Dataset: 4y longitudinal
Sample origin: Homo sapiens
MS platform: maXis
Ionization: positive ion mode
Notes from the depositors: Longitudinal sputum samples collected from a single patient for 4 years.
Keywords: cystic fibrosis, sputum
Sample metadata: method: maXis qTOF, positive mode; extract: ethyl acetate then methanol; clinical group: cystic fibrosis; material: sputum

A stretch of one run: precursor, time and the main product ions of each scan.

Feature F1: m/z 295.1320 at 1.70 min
96.0559;15 103.0573;16 114.0896;14 116.9344;15 119.0508;14 120.0820;100 121.0827;20 122.0282;15 129.1057;27 140.0058;16 140.9139;26 152.0817;14 158.1067;16 166.0864;26 186.0946;20 201.1214;16 201.9521;14 230.9358;32 231.1068;15 231.9366;16 242.9011;17 251.9234;16 260.9167;15 261.9209;15 269.1328;15 270.9177;19 276.9098;15 278.9072;33

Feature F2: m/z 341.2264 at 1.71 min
110.0731;100 139.9964;40 183.1562;35 185.1320;32 194.0995;39 223.1022;35 229.1565;49 243.9452;63 246.1041;34 246.8969;32 253.1537;32 254.8824;31 263.0975;38 269.9274;37 270.8901;41 290.9069;36 291.9352;38 297.0753;31 299.9017;32 304.8796;32 304.9061;32 305.0381;30 311.1900;33 313.2155;44 327.1747;31 327.8879;34 329.8904;32 331.2190;30

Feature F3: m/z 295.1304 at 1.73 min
102.0529;22 103.0506;21 120.0797;100 129.1046;19 134.0906;22 134.9420;25 136.9495;23 140.9189;23 158.9236;19 167.0973;24 170.9593;36 179.0585;22 199.9940;21 204.9117;24 208.9478;25 214.9206;20 230.9314;26 239.8809;21 239.9404;24 251.9203;27 251.9455;21 253.0714;24 260.8997;36 271.8922;27 271.9185;23 277.9109;22 283.1241;27 288.9099;20

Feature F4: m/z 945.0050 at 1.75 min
674.6993;18 676.4321;8 685.7396;25 704.7354;37 719.6009;29 753.7209;16 800.6536;24 816.6243;25 819.7438;29 823.6060;31 826.2983;22 873.6752;25 921.9797;24 923.9327;16 924.4651;39 931.3398;13 945.0034;100

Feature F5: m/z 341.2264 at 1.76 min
107.0526;37 110.0720;75 129.1042;39 233.0381;38 235.1501;44 240.1029;39 251.9392;40 254.1696;38 255.8811;40 260.1071;49 260.9207;77 262.1783;38 262.9252;76 263.1832;68 265.8713;38 269.9268;38 270.8819;43 275.8907;44 280.9428;45 284.9320;38 294.9284;38 297.1898;48 299.9031;46 319.7245;100 320.8999;53 329.8910;65 332.2339;42 332.7166;40

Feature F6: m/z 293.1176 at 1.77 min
110.0735;52 113.0694;62 120.0834;48 129.1046;49 129.1272;57 134.9440;100 152.9547;48 166.0861;85 176.0565;45 184.1595;48 189.0148;48 195.9449;50 197.9363;58 202.9488;55 206.9605;53 208.9120;46 222.1935;49 224.1320;55 237.0565;45 241.9413;48 243.9297;51 253.1062;46 259.1451;48 269.9229;52 272.9339;55 277.9043;48 279.1066;50 285.9205;48

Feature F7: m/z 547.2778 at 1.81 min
101.0694;95 115.9615;56 144.0640;63 173.1283;84 202.1256;52 213.0851;49 230.1195;49 240.1035;59 241.0896;58 242.0882;58 242.1518;94 258.1121;100 259.0906;50 270.0641;52 291.9012;58 329.1469;83 350.1499;61 372.2057;54 377.1829;51 395.4886;54 406.8532;64 425.3193;58 426.8598;65 432.3254;60 446.8669;54 463.0011;52 464.8787;52 496.7754;53

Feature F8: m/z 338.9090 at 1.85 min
110.0723;100 129.1046;20 138.0627;19 142.0217;20 169.0582;18 182.0858;19 183.1508;21 212.1461;41 235.1518;20 236.1696;22 256.9583;21 260.9085;18 261.9141;19 263.1781;28 269.9157;19 272.8866;21 276.1721;21 281.1785;23 281.8497;21 281.8864;18 294.1429;18 297.1920;29 299.9101;19 300.9031;26 307.8992;19 310.1376;20 319.7263;30 321.8722;18

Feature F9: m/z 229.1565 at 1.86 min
97.9730;62 100.9661;53 110.0764;57 112.1149;53 114.0620;55 116.0710;93 120.0845;56 120.9519;51 124.0090;54 124.9861;68 146.9182;52 152.9516;100 161.9612;55 164.9203;60 166.9250;58 168.9211;52 169.9470;53 173.9334;64 174.9544;52 184.9707;73 189.9215;54 191.9385;60 194.9127;72 196.9232;69 200.9454;87 208.9379;59 212.9171;49 224.1469;55

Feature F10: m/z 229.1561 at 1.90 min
97.9927;46 100.1101;47 101.9544;54 110.0968;51 116.0689;80 117.9416;50 119.0161;46 128.9856;57 132.9935;47 139.0513;46 140.9540;50 151.0820;47 156.9726;49 158.9713;71 160.9219;47 164.9276;53 169.0815;73 170.9656;100 173.9345;80 174.9518;59 176.9475;71 178.9067;48 186.9628;52 191.9423;77 192.9616;92 194.9128;76 200.9577;48 212.9192;59

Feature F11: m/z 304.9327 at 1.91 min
115.0866;28 120.0824;41 134.9408;27 139.0865;31 155.0015;25 175.9984;30 194.9155;39 196.1261;32 209.0788;27 212.9237;28 213.0690;25 213.8919;31 229.0751;27 230.9331;34 237.9398;31 238.9448;31 240.0721;26 240.0998;25 245.8954;53 252.9384;30 253.1568;29 255.1526;25 262.9232;28 263.9046;100 264.9027;53 269.9242;31 277.1549;27 294.1736;27

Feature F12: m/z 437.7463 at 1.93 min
115.0866;36 126.0616;48 127.0854;88 155.0807;100 174.9912;43 237.1301;39 273.0551;39 283.1808;50 294.3648;41 298.8824;36 307.9125;41 309.8917;43 311.8609;45 330.8858;38 332.9017;44 337.3867;41 341.0633;44 349.1935;38 358.8469;38 360.7127;39 369.0179;51 370.8438;40 372.3823;52 376.8815;40 378.2621;42 378.8539;44 380.2348;60 395.3543;45

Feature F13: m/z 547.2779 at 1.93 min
115.9594;47 127.0886;56 173.1288;100 187.1070;50 192.8897;47 201.1222;64 212.1114;46 213.0951;50 246.9322;45 258.1049;49 294.1292;58 329.0963;43 334.8655;45 341.2434;42 347.1918;50 362.8467;47 374.3474;43 375.1449;42 388.8996;49 399.1981;50 408.1107;42 413.8479;42 428.8481;44 447.8434;52 455.3037;51 473.2882;42 498.7957;45 544.2806;47

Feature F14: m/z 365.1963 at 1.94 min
115.0866;46 126.0541;44 128.0664;42 136.0762;45 140.0199;44 143.1339;43 154.0268;42 184.0704;44 190.0971;61 206.9318;48 212.1114;55 213.1096;46 224.9013;44 257.8811;48 260.1071;47 261.9044;45 283.3552;44 288.9369;51 292.9061;58 293.3617;51 305.8865;100 310.3760;59 317.3820;46 323.8729;64 329.8874;54 330.8931;55 339.8991;55 353.8914;55

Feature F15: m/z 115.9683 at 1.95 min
100.9581;100 110.9735;94

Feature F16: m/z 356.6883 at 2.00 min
110.0775;55 131.0863;76 136.0775;52 155.0968;50 222.0838;51 230.9262;100 232.9318;52 249.0916;50 266.1266;73 267.1091;49 270.1884;57 278.7410;65 278.8955;49 280.9182;50 281.8898;76 282.9734;50 296.9244;54 298.8893;55 299.9006;50 302.0596;54 306.9076;56 308.9121;60 312.9162;52 314.8872;95 321.3904;57 324.9538;60 325.1799;58 329.8864;58

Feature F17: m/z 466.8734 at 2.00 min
135.0024;45 173.0903;36 240.0166;35 274.8867;40 274.9098;36 285.1235;49 313.0429;34 315.0674;42 334.8661;100 338.9055;42 341.8760;37 343.3422;38 346.1061;42 350.8741;60 352.8754;68 353.3712;36 354.8768;65 357.8711;38 359.8693;42 368.1735;43 370.8847;57 371.8051;36 386.8608;39 387.8557;39 390.8048;35 403.1524;42 405.3492;36 406.8893;35

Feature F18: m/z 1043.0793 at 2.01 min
122.0679;29 125.0328;23 274.9344;19 374.8905;33 796.6997;17 826.3156;55 861.1443;35 862.5399;33 863.2590;31 909.5912;23 928.0569;38 944.0054;100 944.1259;24 945.0054;22 945.0402;25 949.3860;18 958.1876;42

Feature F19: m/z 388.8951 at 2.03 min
124.1154;59 149.0244;76 152.9546;58 159.0817;59 167.0838;100 194.0413;77 195.0764;60 213.9210;67 235.0537;79 236.0648;54 245.8700;57 251.9076;55 260.8619;55 260.9169;60 265.8550;58 268.0630;54 269.9137;59 271.0659;56 294.1906;63 299.9073;74 312.9209;87 313.9168;60 319.0932;57 330.9245;70 350.8707;76 352.8690;85 354.8945;65 367.3720;58

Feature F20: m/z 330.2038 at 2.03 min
110.0738;61 129.1046;47 153.0601;47 193.9470;46 194.9100;55 198.1211;48 215.8845;52 215.9283;57 218.8922;66 219.0659;55 230.0521;54 237.1178;55 242.9205;55 245.8762;61 246.9103;48 248.0969;61 250.9199;47 261.9205;57 264.1024;53 269.9165;59 274.9230;48 280.9182;66 281.0884;47 294.9182;100 299.8914;47 299.9189;48 308.9052;51 316.3121;73

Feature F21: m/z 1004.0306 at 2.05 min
281.0884;20 500.9404;19 697.7419;22 733.2683;13 747.7880;11 775.7347;25 795.6103;7 798.7120;14 832.0578;17 839.6298;24 844.5735;17 878.6589;18 894.5640;17 908.1512;16 922.0281;19 943.9982;100 944.3093;7 944.4072;19 945.0096;48 945.2513;7 945.8082;11 946.1327;5 947.0756;10 947.2961;9 947.3696;6 947.4554;5 951.9388;7 953.9908;10

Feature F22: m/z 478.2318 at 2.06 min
120.0815;100 159.0892;32 165.1057;56 173.1244;35 182.0697;30 182.9920;33 203.1003;30 209.0903;33 226.1297;34 229.1173;33 307.3820;30 322.1865;34 330.9130;31 345.8507;30 355.4168;34 358.3645;32 367.8681;30 369.6988;35 374.3435;40 381.8159;31 382.0960;31 382.9562;36 388.3772;38 396.0511;34 399.3731;32 422.8111;35 450.8599;32 471.7913;31

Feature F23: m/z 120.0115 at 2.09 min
64.9135;11 107.0732;100 116.9328;96

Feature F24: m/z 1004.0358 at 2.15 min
741.1577;28 764.6882;19 833.4937;12 847.7286;16 854.2134;14 901.1058;18 922.4693;21 926.1602;7 933.2966;4 943.7345;18 944.0001;100 944.6702;9 945.0005;24 945.9185;6 945.9613;21 947.0137;13

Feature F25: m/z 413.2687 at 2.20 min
110.0738;29 132.1022;30 157.1352;33 201.1186;28 230.9344;35 243.0508;35 248.9503;38 258.9464;33 259.0906;40 272.1417;31 282.8797;33 295.2037;30 302.8906;30 310.9141;42 314.8536;45 316.8524;66 318.8674;38 320.8514;31 324.1148;29 329.1143;36 332.8633;41 334.8641;34 357.0734;31 360.2507;30 368.3759;31 368.8880;46 370.8870;100 401.9306;34

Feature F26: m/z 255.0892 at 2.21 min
100.9901;25 107.0632;30 110.0738;30 119.9646;30 120.0802;27 140.0011;27 151.9271;25 158.9372;25 178.1435;30 182.9381;25 183.9113;34 192.9422;30 194.9162;57 197.0847;25 200.9288;100 203.9385;27 213.9215;36 214.9177;36 217.9333;36 218.9359;81 220.9304;27 227.0314;25 230.9332;25 231.9685;29 234.9458;85 235.9481;25 236.9488;89 239.9358;34

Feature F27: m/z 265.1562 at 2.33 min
103.0566;50 110.0706;25 116.0344;29 119.0487;25 120.0828;100 126.0966;22 136.0775;23 137.0008;27 137.0613;27 152.9518;22 155.9197;36 156.9103;30 170.9473;41 176.1146;27 177.0799;25 184.9355;27 185.9003;21 186.9628;22 191.8904;27 198.9315;23 199.9439;22 218.9348;23 219.9240;28 222.9447;26 224.9222;29 227.8779;24 230.9306;27 234.9573;39

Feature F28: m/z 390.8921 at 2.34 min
132.1045;90 149.0244;52 180.1013;55 191.0862;52 213.0905;51 215.9488;56 243.1470;52 254.9079;59 276.8903;89 282.8831;55 284.8648;77 309.1839;100 309.8923;61 312.9173;83 314.8555;57 320.9053;73 329.8983;53 330.9174;59 334.7854;56 336.8694;63 340.8391;56 354.8887;70 357.2088;55 361.8806;55 363.9887;55 367.1051;55 372.9086;58 389.2366;63

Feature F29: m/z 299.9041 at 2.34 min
97.0611;53 112.0938;49 126.0653;58 136.0750;81 166.0929;53 194.9146;56 195.9004;54 196.9100;50 200.9465;65 212.9211;53 214.9352;50 220.8842;48 223.8788;53 230.9340;52 235.9180;54 242.8988;49 243.9014;51 245.9199;85 249.0822;52 260.9119;52 261.9044;68 265.0541;65 269.9224;100 277.9076;49 278.9071;53 283.0772;51 284.0592;53 299.9002;57

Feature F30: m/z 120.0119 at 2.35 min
103.0607;64 106.0644;100 116.0001;50 116.9322;43

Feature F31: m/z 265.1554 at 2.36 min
98.9743;36 112.0264;20 116.9323;22 120.0810;100 120.9782;17 122.9100;21 124.0445;20 159.0917;23 162.9378;18 176.9078;27 183.9274;21 188.9190;19 189.0585;22 193.0970;18 194.9183;21 196.9240;18 196.9519;23 203.9168;24 206.8717;19 206.9776;19 208.9321;24 216.9387;21 218.9364;22 228.0491;23 236.9443;33 239.9378;24 243.9297;23 247.9371;21

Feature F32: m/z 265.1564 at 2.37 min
98.9842;12 103.0538;11 112.0917;18 116.9301;11 120.0818;100 121.0828;31 134.9415;14 135.9412;14 137.9458;14 139.9987;13 146.0054;12 168.9263;17 173.1296;13 176.9767;13 188.9108;15 194.9100;11 198.0595;13 209.8681;12 213.9181;14 218.9375;15 231.9275;12 237.9521;11 238.9491;14 239.0432;12 239.9333;13 240.9579;13 244.9409;13 248.9426;13

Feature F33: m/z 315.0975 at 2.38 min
110.0731;29 130.1060;27 135.1181;24 152.0719;27 162.0195;30 181.0614;25 185.9057;30 194.9044;27 204.8273;24 208.1446;27 211.8940;30 214.9206;35 230.9314;52 237.8815;48 242.9174;25 243.8582;29 245.9016;26 247.8838;24 258.9036;24 260.8919;36 261.9141;47 263.9181;38 278.9055;100 290.9024;33 294.9184;27 296.9169;33 297.9103;37 307.2285;36

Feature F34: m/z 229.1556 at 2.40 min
97.9917;50 100.9301;42 101.9504;41 107.0485;38 113.9663;49 116.0730;41 119.0508;46 128.9486;42 141.9956;50 155.0090;42 158.9709;43 164.9284;58 165.9288;68 169.9115;50 176.1278;38 176.9158;45 176.9714;39 177.9151;47 178.9120;45 179.0505;43 182.9327;53 184.9653;47 191.9422;51 192.9380;46 194.9083;58 200.9462;100 204.9042;45 225.0178;43

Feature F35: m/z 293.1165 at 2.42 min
91.0589;28 110.0697;26 119.0530;28 120.0806;85 123.0436;44 131.0498;27 134.9449;41 136.0747;100 137.0800;49 140.0058;25 152.9518;45 165.0587;58 185.1277;25 201.9040;23 207.9150;24 215.9547;26 222.9297;26 229.0782;28 232.9318;34 238.8802;26 239.9571;54 241.9134;26 249.9058;26 260.9069;28 267.9164;28 268.9128;33 269.9160;49 270.9119;25

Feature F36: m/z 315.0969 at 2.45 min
134.9423;38 136.0749;39 154.1232;40 162.0119;37 172.9254;35 174.9097;40 185.0221;45 192.1110;38 195.0739;40 201.0142;45 205.0979;35 207.0091;39 212.9242;45 219.0424;41 224.8984;42 229.8831;40 231.0826;40 239.9241;43 240.0597;37 251.9203;45 260.9031;67 261.3089;42 276.9035;36 278.9107;49 284.9118;43 294.9133;100 296.9218;64 298.9157;37

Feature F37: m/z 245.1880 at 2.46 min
109.0780;43 110.0738;35 112.0769;36 129.1046;61 130.0854;39 146.9665;39 158.9688;44 162.0448;53 165.9416;41 168.9315;39 174.9491;42 176.9819;37 182.9570;57 183.9948;42 185.9057;39 190.9157;44 196.8989;39 199.9346;43 200.9295;36 203.9339;50 212.9179;45 216.9473;37 222.0482;38 223.1112;40 226.0429;35 230.9374;100 231.0615;38 232.9743;45

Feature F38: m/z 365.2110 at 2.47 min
155.1304;48 159.1129;55 179.0531;48 181.1391;52 201.1242;55 227.0974;68 227.7427;53 244.1648;60 246.0604;47 250.0254;55 272.0662;45 281.0617;54 282.1304;53 284.1598;48 286.8838;56 287.8554;72 290.9023;54 300.8694;54 300.8966;52 306.8971;50 314.3895;50 321.1621;50 323.8767;100 329.3527;45 329.8874;55 331.1284;47 341.8908;68 357.7017;52

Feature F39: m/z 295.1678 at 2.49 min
120.0807;37 133.0670;40 134.9539;38 136.0756;100 155.0660;45 166.0596;37 176.9528;41 184.1028;47 198.0231;45 204.9925;38 211.0027;37 212.9289;45 215.9693;42 216.9385;51 218.9069;42 221.0677;37 223.1647;49 228.9276;40 234.9225;44 244.8786;40 249.0697;39 260.9154;67 266.9855;41 267.1774;45 269.9202;47 270.9198;43 274.8999;39 278.9049;69

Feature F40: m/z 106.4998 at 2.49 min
88.9499;94 97.9932;100

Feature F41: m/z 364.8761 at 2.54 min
129.1038;100 130.1128;29 140.0906;29 169.0965;34 199.1084;79 227.1054;32 232.1215;31 244.1653;94 245.1691;34 249.9310;27 251.2006;27 296.1499;28 297.1947;44 305.8667;38 309.1536;28 315.2063;36 316.1564;31 323.8692;51 326.0705;28 326.7249;31 326.8724;30 327.1666;36 330.8883;30 337.3941;30 340.2001;36 340.3983;29 343.8919;29 347.8893;27

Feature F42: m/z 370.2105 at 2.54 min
116.0709;60 127.0572;63 129.1034;89 147.0775;62 185.1656;59 199.0242;58 199.1138;78 207.1323;56 244.1675;87 245.1715;57 246.8915;63 259.8440;57 273.0880;57 275.0616;58 280.1049;57 283.0817;65 297.8992;57 301.8971;69 303.0566;59 303.9028;58 304.6733;73 309.0416;58 310.9197;57 313.2225;72 338.3855;57 349.1749;75 352.8888;100 354.8901;80

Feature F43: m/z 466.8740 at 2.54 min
156.0813;44 200.1432;43 247.0698;46 261.1063;43 310.9182;46 326.1388;43 332.1723;48 337.8585;52 339.8735;72 346.2357;43 347.8596;56 352.8761;81 355.8597;44 361.4378;50 363.8558;50 368.8940;49 370.8831;100 387.1114;44 387.9811;55 388.8961;96 396.3363;58 405.7460;45 407.3552;57 409.0560;50 428.8575;61 448.1805;48 449.1638;48 460.7898;44

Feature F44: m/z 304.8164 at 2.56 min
116.0709;43 120.0813;43 136.0831;45 165.0660;46 170.0638;42 184.1353;47 215.8845;47 217.9128;45 220.0824;48 226.1566;46 227.1454;43 234.9347;43 241.1278;44 242.9050;47 244.9176;63 245.9022;63 255.0636;52 261.9398;48 263.9070;100 264.1121;51 265.7642;45 266.8847;45 267.0571;47 270.9217;52 274.1086;48 277.1252;43 278.9337;45 289.0046;47

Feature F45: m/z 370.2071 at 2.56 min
116.0701;81 169.1033;47 175.0755;39 199.1103;68 202.1133;39 203.1116;44 216.1312;51 226.1507;71 227.0986;43 241.1340;40 244.1659;100 245.1825;53 247.1730;42 269.9301;46 286.9242;39 288.7881;41 302.8834;43 303.1132;43 306.1758;38 311.1654;43 313.6630;42 314.1002;45 320.1784;43 329.8849;69 330.8786;41 358.1761;41 359.8693;42 363.2487;47

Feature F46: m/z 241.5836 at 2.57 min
101.9504;47 134.0237;46 138.0206;50 143.9969;47 152.9518;51 153.1044;55 155.9992;59 161.0255;47 170.0471;53 174.0736;58 174.1209;48 175.8981;60 176.9793;50 177.0773;53 178.0745;49 182.0724;72 183.0997;60 185.1033;47 187.0744;48 189.0832;88 192.0807;48 197.0162;54 199.9940;56 200.0559;46 200.9450;100 202.9176;51 228.1213;50 230.9368;50

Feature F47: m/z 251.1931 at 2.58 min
108.1074;11 129.0752;10 129.1026;100 130.1094;15 135.0325;12 146.0999;13 147.1134;25 147.9694;10 170.9369;10 180.9469;11 191.9403;20 193.0058;10 193.9553;12 195.0906;15 197.1635;31 198.9246;20 200.9406;10 211.1617;11 214.1949;12 216.0219;11 216.9367;35 224.9774;10 230.0974;11 232.9289;15 232.9682;14 234.9423;32 242.1983;10 243.1730;16

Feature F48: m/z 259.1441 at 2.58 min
106.9661;29 107.9626;25 115.0866;35 115.9712;22 129.1019;35 132.0814;51 133.0851;23 133.9781;85 134.9261;23 134.9747;23 136.0775;21 147.1090;21 152.9518;22 154.9569;25 159.0907;49 170.0613;100 183.0762;23 191.0725;25 200.1545;22 200.9269;41 216.9297;26 219.9299;28 220.9375;22 235.9547;22 236.9497;29 239.0839;24 243.1284;23 244.1662;29

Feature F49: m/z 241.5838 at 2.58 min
97.0003;54 104.0206;51 112.0896;51 114.0216;51 116.9332;52 126.0586;55 130.0266;61 130.9678;54 134.9469;57 137.0078;65 140.0058;100 141.0486;53 144.9276;58 155.0461;58 162.9364;56 163.1157;62 174.0736;57 180.0612;59 189.1242;61 191.9345;81 194.9266;61 197.0748;54 197.9363;57 213.0573;54 214.0607;60 219.0453;53 219.9564;52 233.1384;56

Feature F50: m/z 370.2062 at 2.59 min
120.0793;53 124.0778;22 129.1019;52 130.0470;25 141.1006;23 159.1219;23 175.1071;24 176.1040;32 185.1602;38 199.1079;53 200.0813;22 214.9235;22 225.1163;27 226.1529;22 235.1666;22 240.1399;24 244.1661;100 251.0776;27 270.1394;22 287.0995;27 291.0823;23 300.8295;22 308.2060;22 317.1480;22 318.6739;29 338.1695;22 362.1685;23 368.1468;22

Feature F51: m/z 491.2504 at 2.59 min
129.1016;78 132.0999;38 145.0975;89 226.1246;52 230.1178;97 231.0634;38 243.1310;53 244.0975;38 290.1714;41 297.1656;100 331.0198;38 354.7038;38 359.1619;81 371.1965;40 382.7966;39 401.2326;40 401.7026;38 406.1149;53 410.8573;47 415.4284;39 431.8910;39 437.8382;40 439.2636;38 448.4164;38 448.8528;45 471.7207;38 489.1707;47 489.3220;39
